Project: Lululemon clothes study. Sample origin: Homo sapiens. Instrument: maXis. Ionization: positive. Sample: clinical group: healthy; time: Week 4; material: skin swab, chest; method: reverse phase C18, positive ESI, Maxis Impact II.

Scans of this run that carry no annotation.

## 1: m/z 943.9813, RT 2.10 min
239.0837|138, 255.0014|138, 369.1496|235, 402.1335|252, 410.0111|146, 448.8514|130, 472.1533|317, 479.0587|268, 482.2066|300, 502.0729|154, 510.8661|211, 537.8883|49, 547.1374|114, 637.6934|49, 641.6977|171, 643.0605|162, 650.6021|154, 677.1857|106, 697.0008|162, 701.0761|179, 728.2261|268, 737.4395|73, 755.0709|171, 809.9743|138, 836.7336|187, 934.9940|130, 943.9910|999

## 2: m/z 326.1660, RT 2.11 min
151.0350|39, 153.0535|50, 156.0790|45, 163.0468|46, 164.0860|54, 169.0826|36, 170.0421|54, 171.0980|45, 171.1423|54, 193.0006|41, 193.0781|64, 196.1284|34, 209.0437|50, 218.1678|52, 219.0158|50, 221.0660|57, 224.8842|39, 236.0514|55, 237.1143|38, 243.0883|54, 247.0894|59, 253.1497|63, 261.0798|36, 262.1583|105, 265.1241|46, 265.1563|57, 280.1653|408, 280.2333|48, 281.1533|64, 281.1680|80, 282.1746|75, 282.2003|36, 283.2417|48, 303.0369|38, 309.1290|36, 326.1708|999

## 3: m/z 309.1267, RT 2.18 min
151.1059|288, 167.0711|192, 184.0649|184, 195.0392|176, 215.1338|192, 231.0084|184, 233.0682|224, 241.0431|192, 246.0655|264, 248.1535|192, 250.1087|200, 264.2004|152, 265.0265|192, 265.1043|312, 273.1014|216, 274.0995|160, 275.8927|112, 287.0852|208, 289.1777|136, 291.1214|208, 291.2166|120, 293.1331|168, 307.1221|248, 309.1294|999

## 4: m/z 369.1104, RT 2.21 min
113.0738|358, 115.0732|640, 139.0432|615, 177.1124|589, 180.9896|640, 187.1360|538, 209.0751|589, 249.1521|512, 252.9638|820, 255.0873|692, 268.2686|640, 282.9130|615, 295.0489|512, 303.1910|486, 305.1081|743, 311.1768|589, 324.1959|999, 324.8847|410, 325.1396|538, 328.1738|486, 335.1042|666, 347.1943|692, 350.0276|640, 351.1724|564, 351.2060|743, 367.1394|666, 367.1948|666

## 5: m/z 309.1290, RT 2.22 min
172.9759|105, 199.0197|156, 203.0973|141, 217.0043|161, 221.0775|120, 229.1507|95, 247.1005|80, 251.9576|176, 268.0859|105, 268.1544|105, 271.1237|90, 275.0102|125, 289.0838|146, 295.9904|90, 307.1196|135, 309.1311|999

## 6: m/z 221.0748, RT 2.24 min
135.0961|83, 163.0697|83, 169.0955|104, 181.0113|135, 184.9659|87, 201.0762|108, 203.1344|55, 209.0782|59, 221.0780|999

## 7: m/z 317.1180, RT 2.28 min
95.0880|157, 105.0334|117, 109.0676|129, 125.0946|125, 153.0504|137, 163.0367|121, 166.0665|137, 167.0725|278, 172.0659|133, 178.0642|218, 183.0642|117, 185.0841|230, 189.0620|129, 192.0723|121, 194.0595|725, 195.0651|137, 196.0728|125, 197.0800|556, 203.0352|137, 208.0726|133, 209.0820|999, 210.0542|129, 219.1059|234, 221.0839|149, 227.0933|189, 235.0958|201, 236.0983|125, 251.0931|314, 252.0909|141, 253.0930|129, 263.0958|399, 268.0702|189, 281.1017|701, 282.1216|141, 299.1148|214, 312.1583|145

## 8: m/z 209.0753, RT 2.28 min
117.0881|832, 149.0641|804, 156.0592|999, 163.0367|832, 165.9972|638, 166.0485|638, 169.9902|832, 175.0779|333, 178.0655|916, 194.0563|416, 203.0267|166

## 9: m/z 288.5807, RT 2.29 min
85.1037|245, 98.9739|237, 113.0589|438, 118.0837|324, 126.9726|228, 133.0486|237, 143.0094|228, 157.1358|219, 166.0280|307, 167.0705|359, 169.0257|228, 178.0575|280, 179.0688|482, 183.1019|237, 184.0058|289, 185.0121|254, 185.0788|394, 187.0111|228, 187.0493|307, 195.0618|263, 197.0724|263, 198.0352|219, 200.9775|289, 212.0668|228, 226.1404|350, 228.0972|254, 232.0640|368, 232.0938|280, 240.9817|254, 259.0615|482, 259.1100|359, 268.0709|719, 276.0189|228, 277.0743|999, 279.0679|254, 283.0074|254

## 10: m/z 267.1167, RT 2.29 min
120.0830|142, 136.0376|137, 140.9828|61, 141.0537|107, 142.0085|117, 143.0213|117, 154.0580|122, 157.0285|157, 163.0444|142, 163.0749|66, 168.0588|152, 170.9992|112, 173.1203|193, 184.0760|137, 185.0836|167, 189.0045|112, 195.0257|122, 195.1648|142, 207.1162|132, 209.1158|112, 210.1221|86, 221.0720|96, 223.0306|137, 227.1057|107, 231.1754|127, 232.9258|91, 248.9420|117, 251.0328|188, 251.1211|107, 252.1668|172, 254.0964|107, 257.0349|76, 259.0638|117, 261.0735|71, 265.0010|117, 267.1190|999

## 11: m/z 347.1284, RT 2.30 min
84.0815|118, 125.0655|140, 153.0550|228, 154.0628|182, 155.0878|99, 159.0763|114, 166.0894|103, 167.0352|95, 170.0569|304, 182.0589|144, 185.0805|999, 185.1203|103, 186.0864|103, 187.1049|182, 201.0874|122, 209.0234|110, 211.0717|220, 215.1034|99, 223.0720|110, 225.1057|110, 230.1166|103, 233.1019|114, 236.0482|118, 248.0627|122, 250.1026|99, 253.0845|95, 255.0652|99, 268.0732|118, 269.8990|95, 271.1075|106, 275.1128|186, 277.0685|95, 312.1340|95, 328.1855|95, 331.2224|103, 332.1981|110

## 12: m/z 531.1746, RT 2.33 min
155.0606|627, 181.0434|588, 183.9030|705, 203.0180|470, 229.0755|666, 235.0732|666, 249.0298|548, 251.0609|568, 251.1249|490, 257.1017|548, 274.0733|568, 282.0263|470, 283.1645|470, 284.1473|588, 297.1361|529, 299.0892|509, 301.0935|470, 313.0700|509, 317.0768|548, 317.0970|725, 323.1750|548, 330.9651|568, 337.1821|451, 355.1247|646, 397.9199|529, 399.2279|666, 407.6559|548, 413.2600|548, 421.1431|509, 436.1007|568, 447.2374|509, 485.4574|470, 501.8414|548, 516.5086|646, 529.1300|470, 529.1943|999
